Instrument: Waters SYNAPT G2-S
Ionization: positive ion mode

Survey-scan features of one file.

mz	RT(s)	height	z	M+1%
515.299	438	1.1e3	-	-
471.252	438	1.1e3	-	-
191.180	438	4.6e2	-	-
495.256	443	1.1e3	-	-
493.240	443	5.6e2	-	-
481.270	443	3.8e2	-	-
203.180	446	1.8e3	-	-
289.178	446	1.4e3	-	-
419.203	446	1.1e3	-	-
361.197	446	4.9e2	-	-
249.145	446	4.5e2	-	-
268.263	451	1.3e3	-	-
464.282	451	6.3e2	-	-
409.217	451	1.8e2	-	-
115.965	454	2.3e3	-	-
277.142	454	2.0e3	-	-
449.251	454	1.7e3	1	25
345.208	454	3.8e2	-	-
288.921	454	3.6e2	-	-
371.163	459	9.0e2	-	-
321.204	459	3.6e2	-	-
405.174	459	2.3e2	-	-
350.254	463	2.3e3	1	31
323.183	463	1.2e3	-	-
317.136	463	9.8e2	-	-
491.258	463	7.0e2	-	-
116.973	463	3.9e2	-	-
535.287	463	3.6e2	-	-
357.201	463	3.4e2	-	-
293.172	466	8.7e2	-	-
283.225	466	2.6e2	-	-
110.009	466	2.1e2	-	-
272.295	471	5.8e2	-	-
329.229	471	3.2e2	-	-
337.198	471	3.0e2	-	-
125.971	471	2.7e2	-	-
181.075	471	2.4e2	-	-
497.267	474	8.4e2	-	-
140.995	474	5.7e2	-	-
300.326	474	4.0e2	-	-
123.118	474	2.4e2	-	-
108.068	474	2.3e2	-	-
119.958	474	1.9e2	-	-
307.224	474	1.9e2	-	-
249.183	479	1.6e3	-	-
149.097	479	1.3e3	-	-
258.280	479	1.3e3	-	-
329.209	479	8.4e2	-	-
305.210	479	6.5e2	-	-
310.199	479	3.5e2	-	-
148.112	479	3.3e2	-	-
215.890	479	2.8e2	-	-
136.113	479	2.0e2	-	-
271.167	479	1.8e2	-	-
233.153	479	1.8e2	-	-
345.203	482	1.2e3	-	-
293.208	482	7.4e2	-	-
245.152	482	7.1e2	-	-
186.186	482	5.2e2	-	-
291.193	482	3.7e2	-	-
112.967	482	3.5e2	-	-
101.958	482	3.2e2	-	-
351.213	487	9.0e2	-	-
327.193	487	4.9e2	-	-
128.957	487	2.8e2	-	-
333.334	491	1.3e3	-	-
143.959	491	4.6e2	-	-
275.162	491	4.0e2	-	-
309.203	491	3.9e2	-	-
268.299	491	2.8e2	-	-
164.930	491	2.5e2	-	-
102.955	494	5.3e2	-	-
293.212	494	2.7e2	-	-
327.177	494	2.6e2	-	-
142.985	494	2.5e2	-	-
137.071	494	2.0e2	-	-
271.189	499	1.0e3	-	-
241.176	499	5.8e2	-	-
158.097	499	4.9e2	-	-
174.128	499	4.5e2	-	-
325.199	499	3.0e2	-	-
149.082	499	2.3e2	-	-
101.965	499	2.2e2	-	-
768.445	502	1.9e3	2	89
436.344	502	1.2e3	-	-
100.511	502	8.0e2	-	-
321.205	502	5.7e2	-	-
437.350	502	5.6e2	-	-
315.194	502	5.4e2	-	-
143.981	502	4.6e2	-	-
166.084	502	2.8e2	-	-
430.912	502	2.7e2	-	-
162.104	502	2.3e2	-	-
680.393	507	2.4e3	-	-
385.178	507	2.2e3	1	22
702.908	507	2.2e3	-	-
724.419	507	2.0e3	1	29
658.379	507	1.6e3	-	-
133.975	507	4.2e2	-	-
317.206	507	3.9e2	-	-
365.231	507	2.9e2	-	-
134.071	507	2.8e2	-	-
177.127	507	2.4e2	-	-
243.883	507	2.0e2	-	-
287.199	510	1.0e3	-	-
293.209	510	8.4e2	-	-
165.991	510	6.2e2	-	-
143.960	510	5.7e2	-	-
279.231	510	4.6e2	-	-
280.097	510	3.2e2	-	-
321.242	510	3.0e2	-	-
349.181	510	2.4e2	-	-
141.984	515	2.1e3	-	-
117.960	515	9.9e2	-	-
401.150	515	4.8e2	-	-
311.255	515	2.8e2	-	-
133.931	515	2.7e2	-	-
132.056	519	4.5e2	-	-
638.389	522	2.0e3	-	-
395.241	522	1.8e3	-	-
804.491	522	9.9e2	-	-
561.361	522	5.4e2	-	-
561.322	527	2.3e3	-	-
277.215	527	2.0e3	-	-
548.351	527	1.6e3	-	-
279.194	527	1.5e3	-	-
383.183	527	6.5e2	-	-
569.313	527	6.0e2	-	-
508.384	527	5.9e2	-	-
174.090	527	5.3e2	-	-
405.262	527	4.6e2	-	-
243.120	527	3.1e2	-	-
429.242	530	2.4e3	-	-
595.350	530	2.3e3	-	-
149.024	530	2.3e3	-	-
124.965	530	1.8e3	-	-
227.200	530	7.4e2	-	-
126.960	530	6.3e2	-	-
319.225	530	4.3e2	-	-
581.328	535	2.1e3	-	-
133.064	539	2.0e3	-	-
133.087	539	3.4e2	-	-
228.232	544	2.4e3	-	-
291.230	544	2.0e3	-	-
743.434	544	9.1e2	-	-
751.518	544	5.1e2	-	-
313.214	547	2.3e3	-	-
282.279	547	2.2e3	-	-
550.431	547	2.0e3	-	-
339.156	547	4.3e2	-	-
311.218	551	2.5e3	-	-
132.056	551	3.0e2	-	-
399.213	555	1.9e3	-	-
376.318	555	1.3e3	-	-
721.505	555	8.5e2	-	-
575.406	555	7.7e2	-	-
307.224	555	7.7e2	-	-
415.188	555	6.9e2	-	-
423.273	555	4.7e2	-	-
331.206	555	4.2e2	-	-
305.244	559	1.2e3	-	-
443.297	559	8.5e2	-	-
575.413	559	8.3e2	-	-
345.239	559	6.3e2	-	-
283.223	559	6.0e2	-	-
242.848	559	5.3e2	-	-
251.125	559	2.7e2	-	-
473.345	564	1.5e3	-	-
357.240	564	8.1e2	-	-
517.371	564	5.0e2	-	-
350.255	564	4.9e2	-	-
136.049	564	4.4e2	-	-
164.931	564	4.4e2	-	-
374.302	564	4.3e2	-	-
236.998	564	3.8e2	-	-
443.218	567	1.3e3	-	-
140.069	567	9.0e2	-	-
138.056	567	8.3e2	-	-
185.890	567	4.5e2	-	-
143.960	567	4.2e2	-	-
225.109	567	3.3e2	-	-
692.495	567	2.9e2	-	-
114.067	572	1.3e3	-	-
220.112	572	1.0e3	-	-
236.168	572	1.0e3	-	-
230.143	572	8.1e2	-	-
609.358	572	7.8e2	-	-
319.261	572	7.5e2	-	-
622.470	572	7.0e2	-	-
445.168	572	6.3e2	-	-
289.154	572	6.2e2	-	-
664.516	572	6.1e2	-	-
362.764	572	4.7e2	-	-
338.342	572	4.6e2	-	-
227.126	572	4.1e2	-	-
284.815	572	4.0e2	-	-
172.153	572	3.8e2	-	-
371.255	576	2.4e3	-	-
383.277	576	2.2e3	-	-
200.863	576	2.0e3	-	-
